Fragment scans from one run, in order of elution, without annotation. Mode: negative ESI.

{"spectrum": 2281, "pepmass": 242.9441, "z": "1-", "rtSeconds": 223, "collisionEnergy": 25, "mz": [174.9559, 146.9608], "intensity": [100, 28]}

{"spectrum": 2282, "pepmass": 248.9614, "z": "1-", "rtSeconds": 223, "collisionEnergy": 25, "mz": [112.9849, 180.9119, 180.9230], "intensity": [100, 14, 7]}

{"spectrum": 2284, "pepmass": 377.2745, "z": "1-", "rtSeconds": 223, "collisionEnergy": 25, "mz": [377.2746, 104.9530, 174.9568, 325.2416], "intensity": [100, 7, 6, 4]}

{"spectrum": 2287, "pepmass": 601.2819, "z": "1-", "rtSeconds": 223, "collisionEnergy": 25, "mz": [465.3068, 214.0178, 533.2914, 174.9555, 507.2929, 397.1917, 207.9842], "intensity": [100, 24, 18, 13, 13, 12, 7]}

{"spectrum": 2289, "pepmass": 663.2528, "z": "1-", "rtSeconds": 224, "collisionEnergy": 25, "mz": [595.2642, 174.9559, 465.3047, 112.9848, 304.9181, 595.3636, 228.1842, 81.8727, 481.0486, 441.3476, 430.1783], "intensity": [100, 32, 17, 12, 10, 10, 8, 8, 7, 7, 7]}

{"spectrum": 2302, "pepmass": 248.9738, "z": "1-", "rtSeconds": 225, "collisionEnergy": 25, "mz": [248.9740, 112.9849, 180.9119, 180.9232], "intensity": [100, 86, 11, 8]}

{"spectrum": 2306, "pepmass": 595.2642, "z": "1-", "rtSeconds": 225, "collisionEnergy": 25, "mz": [595.2645, 465.3065, 180.9126, 96.9592, 304.9157, 174.9545, 125.9414], "intensity": [100, 60, 9, 8, 4, 4, 3]}

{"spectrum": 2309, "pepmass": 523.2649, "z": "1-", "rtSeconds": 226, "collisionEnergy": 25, "mz": [465.3067, 523.2660, 174.9565, 182.8987, 375.8321], "intensity": [100, 58, 8, 6, 6]}

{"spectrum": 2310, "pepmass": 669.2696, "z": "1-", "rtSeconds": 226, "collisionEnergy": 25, "mz": [465.3067, 533.2941, 214.9452, 112.9856, 239.9020, 149.9538, 255.9746], "intensity": [100, 24, 12, 6, 6, 6, 6]}

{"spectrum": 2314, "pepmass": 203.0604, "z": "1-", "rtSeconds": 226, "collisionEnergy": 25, "mz": [161.0130, 203.0600, 114.9381, 118.9658, 156.9993, 158.9978], "intensity": [100, 21, 8, 8, 6, 5]}

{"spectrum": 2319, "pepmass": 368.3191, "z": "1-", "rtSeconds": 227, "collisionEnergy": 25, "mz": [368.3182, 164.9273, 130.0869, 174.9559, 232.9155, 215.1044, 299.9380, 263.9499, 331.3876, 238.9619], "intensity": [100, 63, 38, 21, 14, 13, 7, 7, 7, 6]}

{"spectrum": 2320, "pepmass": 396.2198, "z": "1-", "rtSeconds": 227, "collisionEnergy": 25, "mz": [396.2200, 191.9466, 174.9557, 230.9177, 192.9293, 262.7420], "intensity": [100, 55, 14, 8, 7, 7]}

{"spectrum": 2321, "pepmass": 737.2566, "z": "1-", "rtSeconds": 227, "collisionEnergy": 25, "mz": [465.3070, 533.2927, 112.9851, 452.1780, 305.9135, 152.8037, 212.9023, 170.0997, 110.8856], "intensity": [100, 36, 20, 15, 13, 13, 12, 12, 10]}

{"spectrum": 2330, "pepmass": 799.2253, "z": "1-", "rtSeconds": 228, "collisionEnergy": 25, "mz": [595.2626, 213.7735, 174.9561, 465.3133, 112.9848, 663.2597, 697.6805, 119.8732, 504.0379, 416.0012, 606.8987], "intensity": [100, 76, 72, 38, 37, 32, 30, 28, 27, 26, 23]}

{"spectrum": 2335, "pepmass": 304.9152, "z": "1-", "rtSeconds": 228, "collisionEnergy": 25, "mz": [174.9559, 146.9608], "intensity": [100, 17]}

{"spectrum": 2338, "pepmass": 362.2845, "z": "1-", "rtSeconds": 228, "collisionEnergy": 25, "mz": [158.9784, 164.9273, 294.8869, 213.8288, 226.9667, 213.8523, 250.8982, 174.9559, 282.7856, 334.7253, 147.9809], "intensity": [100, 50, 37, 31, 31, 23, 23, 22, 15, 15, 13]}

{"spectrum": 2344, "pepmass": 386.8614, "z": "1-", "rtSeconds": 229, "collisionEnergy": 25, "mz": [182.8978, 112.9851, 237.2732, 239.0231, 152.0184, 221.2706], "intensity": [100, 99, 90, 89, 81, 75]}

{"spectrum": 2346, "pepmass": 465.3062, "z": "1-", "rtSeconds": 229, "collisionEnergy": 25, "mz": [465.3062, 96.9593], "intensity": [100, 10]}

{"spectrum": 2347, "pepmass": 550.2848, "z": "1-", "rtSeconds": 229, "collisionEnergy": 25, "mz": [465.3067, 550.2850, 278.9154, 346.9027, 112.9850, 414.8947, 96.9593, 336.8494, 336.0237, 88.0495, 157.9368, 506.6753], "intensity": [100, 69, 57, 18, 9, 8, 7, 6, 6, 6, 6, 5]}

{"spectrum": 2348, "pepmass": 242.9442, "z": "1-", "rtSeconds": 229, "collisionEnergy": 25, "mz": [174.9559, 146.9608], "intensity": [100, 27]}

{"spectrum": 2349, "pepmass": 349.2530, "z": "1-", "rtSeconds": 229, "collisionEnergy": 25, "mz": [212.9328, 301.9449, 213.8875, 290.9366, 165.1065, 166.9244], "intensity": [100, 85, 80, 63, 50, 43]}

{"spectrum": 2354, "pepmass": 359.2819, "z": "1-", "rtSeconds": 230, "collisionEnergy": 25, "mz": [213.9173, 174.9568, 164.9268, 94.8919], "intensity": [100, 48, 47, 39]}

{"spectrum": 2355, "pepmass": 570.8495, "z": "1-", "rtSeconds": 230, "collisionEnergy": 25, "mz": [304.9154, 174.9563, 434.8716, 217.9802], "intensity": [100, 37, 29, 11]}

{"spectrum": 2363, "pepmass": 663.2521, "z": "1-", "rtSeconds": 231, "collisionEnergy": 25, "mz": [595.2650, 174.9559, 465.3066, 112.9848, 306.6996, 275.1860], "intensity": [100, 21, 19, 10, 6, 6]}

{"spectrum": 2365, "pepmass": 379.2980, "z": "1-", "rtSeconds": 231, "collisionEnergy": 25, "mz": [174.9559, 242.9440, 335.3090, 379.2991, 146.9607], "intensity": [100, 13, 13, 7, 6]}

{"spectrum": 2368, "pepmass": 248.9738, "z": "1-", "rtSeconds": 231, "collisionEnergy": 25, "mz": [112.9849, 248.9740, 180.9121, 180.9237], "intensity": [100, 95, 15, 7]}

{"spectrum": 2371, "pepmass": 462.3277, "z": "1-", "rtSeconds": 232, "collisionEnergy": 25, "mz": [462.3275, 174.9560, 190.9292, 88.9001], "intensity": [100, 11, 9, 4]}

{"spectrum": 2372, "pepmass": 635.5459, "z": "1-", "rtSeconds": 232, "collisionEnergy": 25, "mz": [635.5464, 239.2391, 301.9421, 442.9174, 307.6899], "intensity": [100, 21, 5, 4, 4]}

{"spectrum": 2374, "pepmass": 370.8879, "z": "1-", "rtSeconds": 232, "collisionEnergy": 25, "mz": [166.9246, 174.9564, 215.0594, 234.9150, 354.3591, 294.1660, 143.9102], "intensity": [100, 57, 32, 23, 16, 15, 14]}

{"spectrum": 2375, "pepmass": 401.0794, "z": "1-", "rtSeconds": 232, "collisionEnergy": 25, "mz": [112.9850, 357.0903, 331.1094, 313.0992, 332.8630, 180.9728, 264.9388, 248.9062, 333.0013, 316.3405, 86.0954, 208.9898, 208.1498], "intensity": [100, 56, 52, 31, 28, 27, 25, 24, 19, 19, 19, 18, 17]}

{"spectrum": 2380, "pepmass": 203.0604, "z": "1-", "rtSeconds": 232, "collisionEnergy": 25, "mz": [161.0129, 203.0604, 118.9659, 114.9382, 156.9986], "intensity": [100, 23, 9, 8, 5]}

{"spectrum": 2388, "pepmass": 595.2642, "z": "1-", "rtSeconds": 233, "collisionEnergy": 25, "mz": [595.2632, 465.3079, 158.9761, 112.9846, 266.8087], "intensity": [100, 53, 11, 10, 9]}

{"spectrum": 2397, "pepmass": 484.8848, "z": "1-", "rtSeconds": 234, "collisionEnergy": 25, "mz": [280.9210, 214.1580, 459.0564, 246.2425, 439.7979], "intensity": [100, 80, 33, 26, 25]}

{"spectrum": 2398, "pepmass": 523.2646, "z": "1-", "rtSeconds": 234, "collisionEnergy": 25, "mz": [465.3069, 523.2676, 214.1077, 214.0836, 174.9564, 254.9865, 383.8977, 250.9198], "intensity": [100, 56, 45, 40, 31, 24, 24, 23]}

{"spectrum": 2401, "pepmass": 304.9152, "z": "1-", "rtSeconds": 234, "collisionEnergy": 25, "mz": [174.9559, 146.9608], "intensity": [100, 17]}

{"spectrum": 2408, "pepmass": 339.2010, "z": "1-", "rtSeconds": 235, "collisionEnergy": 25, "mz": [339.2007, 288.9013, 134.9759, 202.9650, 318.7360], "intensity": [100, 12, 10, 10, 7]}

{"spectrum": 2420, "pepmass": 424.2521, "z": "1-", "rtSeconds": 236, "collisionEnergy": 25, "mz": [288.9376, 100.9674, 174.9556, 215.9869, 424.2470, 319.0534, 230.0007, 157.9830], "intensity": [100, 97, 94, 68, 65, 52, 51, 41]}

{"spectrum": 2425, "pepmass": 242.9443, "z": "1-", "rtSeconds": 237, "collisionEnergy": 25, "mz": [174.9559, 146.9608], "intensity": [100, 26]}

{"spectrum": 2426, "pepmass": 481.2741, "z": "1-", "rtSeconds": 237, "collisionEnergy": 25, "mz": [379.2974, 413.2874, 335.3076, 435.2658, 367.2957, 389.9156, 174.0303, 314.8866, 128.0458, 78.8795, 77.0862], "intensity": [100, 39, 30, 25, 15, 12, 11, 11, 10, 10, 10]}

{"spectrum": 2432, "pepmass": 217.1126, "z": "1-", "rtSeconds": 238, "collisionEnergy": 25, "mz": [175.0651, 146.9609, 148.9573, 148.9488, 127.8700, 159.8600, 96.9597, 217.1119, 133.0172, 158.9770, 87.0082, 120.9622, 170.8828, 88.9604], "intensity": [100, 31, 27, 23, 22, 20, 19, 16, 14, 13, 10, 10, 8, 6]}

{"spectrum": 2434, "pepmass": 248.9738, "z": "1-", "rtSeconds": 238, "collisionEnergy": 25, "mz": [112.9849, 248.9740, 180.9119, 180.9236, 180.9728], "intensity": [100, 93, 14, 9, 4]}

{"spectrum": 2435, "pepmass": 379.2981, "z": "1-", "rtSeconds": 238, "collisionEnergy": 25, "mz": [174.9559, 242.9442, 335.3080, 146.9609], "intensity": [100, 15, 7, 5]}

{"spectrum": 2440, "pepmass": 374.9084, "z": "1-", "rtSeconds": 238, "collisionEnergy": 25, "mz": [102.9561, 238.8773, 112.9847, 170.9436, 238.9302, 121.0249], "intensity": [100, 33, 22, 14, 12, 10]}

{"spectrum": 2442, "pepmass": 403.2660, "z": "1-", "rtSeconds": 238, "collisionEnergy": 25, "mz": [403.2656, 154.9320, 198.9220, 112.9845, 174.9561, 178.0211, 135.1518, 228.1729], "intensity": [100, 4, 3, 2, 2, 2, 2, 2]}

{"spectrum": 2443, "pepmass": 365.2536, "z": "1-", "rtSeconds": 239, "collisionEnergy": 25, "mz": [123.9983, 365.2535, 174.9561, 166.9236, 160.9753], "intensity": [100, 20, 8, 7, 6]}

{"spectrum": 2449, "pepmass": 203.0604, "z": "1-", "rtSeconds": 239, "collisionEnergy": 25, "mz": [161.0130, 203.0604, 118.9654, 114.9383, 158.9971, 156.9989], "intensity": [100, 25, 9, 8, 5, 5]}

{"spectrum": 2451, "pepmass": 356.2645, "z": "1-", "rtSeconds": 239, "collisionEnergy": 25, "mz": [174.9563, 214.2517, 288.9358, 112.9853, 158.9776, 248.9024, 202.9293, 178.0897, 276.3256, 208.2418], "intensity": [100, 55, 42, 31, 22, 21, 17, 17, 17, 17]}

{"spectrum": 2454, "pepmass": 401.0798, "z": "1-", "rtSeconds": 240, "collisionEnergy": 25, "mz": [112.9850, 331.1100, 357.0911, 313.0990, 264.9384, 232.8394, 264.8711, 333.0021, 170.9769, 217.9728], "intensity": [100, 67, 54, 25, 17, 16, 16, 14, 13, 13]}

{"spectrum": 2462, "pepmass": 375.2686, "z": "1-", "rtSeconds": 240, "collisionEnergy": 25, "mz": [102.9562, 214.7598, 112.9854, 222.9987, 371.8079, 118.9745], "intensity": [100, 29, 26, 20, 18, 15]}

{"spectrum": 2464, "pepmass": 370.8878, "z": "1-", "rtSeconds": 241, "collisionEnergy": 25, "mz": [166.9243, 174.9556, 234.9123, 301.9430, 118.0661, 287.7201, 296.8700, 248.9257, 164.9266], "intensity": [100, 75, 45, 22, 16, 16, 16, 15, 13]}

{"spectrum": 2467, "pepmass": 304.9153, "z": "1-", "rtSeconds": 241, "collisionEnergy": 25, "mz": [174.9560, 146.9608], "intensity": [100, 17]}

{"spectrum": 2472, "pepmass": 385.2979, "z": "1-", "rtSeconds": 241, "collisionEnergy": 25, "mz": [112.9849, 248.9048, 180.9724, 248.9607, 316.8914], "intensity": [100, 24, 16, 6, 5]}

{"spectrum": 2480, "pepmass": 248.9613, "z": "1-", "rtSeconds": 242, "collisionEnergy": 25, "mz": [112.9849, 180.9120, 180.9236], "intensity": [100, 14, 10]}

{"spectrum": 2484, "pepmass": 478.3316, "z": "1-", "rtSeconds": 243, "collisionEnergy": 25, "mz": [478.3329, 274.9051, 196.0380, 163.9944, 140.9457], "intensity": [100, 25, 21, 7, 5]}

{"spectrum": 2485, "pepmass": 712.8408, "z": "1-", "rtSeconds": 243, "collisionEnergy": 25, "mz": [304.9154, 174.9566, 372.9053, 214.1071, 112.9849, 301.9041, 191.1930, 235.9735], "intensity": [100, 28, 25, 21, 16, 11, 10, 9]}

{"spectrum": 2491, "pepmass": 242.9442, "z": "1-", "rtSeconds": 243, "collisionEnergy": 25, "mz": [174.9559, 146.9608], "intensity": [100, 25]}

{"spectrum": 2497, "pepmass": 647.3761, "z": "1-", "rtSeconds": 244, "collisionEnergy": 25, "mz": [255.1146, 215.9846, 114.0376, 229.1346, 112.9850, 204.8636, 174.0553, 194.2279, 124.9689], "intensity": [100, 20, 19, 18, 17, 15, 15, 15, 15]}

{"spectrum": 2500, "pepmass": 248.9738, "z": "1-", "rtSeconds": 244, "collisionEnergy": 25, "mz": [112.9849, 248.9740, 180.9119, 180.9233], "intensity": [100, 89, 14, 9]}

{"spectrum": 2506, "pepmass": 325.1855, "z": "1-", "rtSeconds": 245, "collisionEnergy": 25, "mz": [325.1843, 189.0079, 174.9557, 146.9603, 144.9431, 301.9445, 104.9531, 108.9230, 256.9127, 126.9047, 139.9828, 306.2861], "intensity": [100, 32, 13, 9, 8, 7, 6, 5, 5, 5, 5, 4]}

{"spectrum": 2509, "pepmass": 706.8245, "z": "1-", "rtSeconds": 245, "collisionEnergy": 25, "mz": [304.9138, 434.8752, 174.9558, 112.9851, 272.8207, 217.9836, 243.8454, 124.9478], "intensity": [100, 64, 32, 27, 19, 18, 15, 15]}

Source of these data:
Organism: Homo sapiens
Mass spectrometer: ABI Sciex 6600 TripleTOF
Material: Cultured cells
Genotype: circLARP2 knockout
Strain: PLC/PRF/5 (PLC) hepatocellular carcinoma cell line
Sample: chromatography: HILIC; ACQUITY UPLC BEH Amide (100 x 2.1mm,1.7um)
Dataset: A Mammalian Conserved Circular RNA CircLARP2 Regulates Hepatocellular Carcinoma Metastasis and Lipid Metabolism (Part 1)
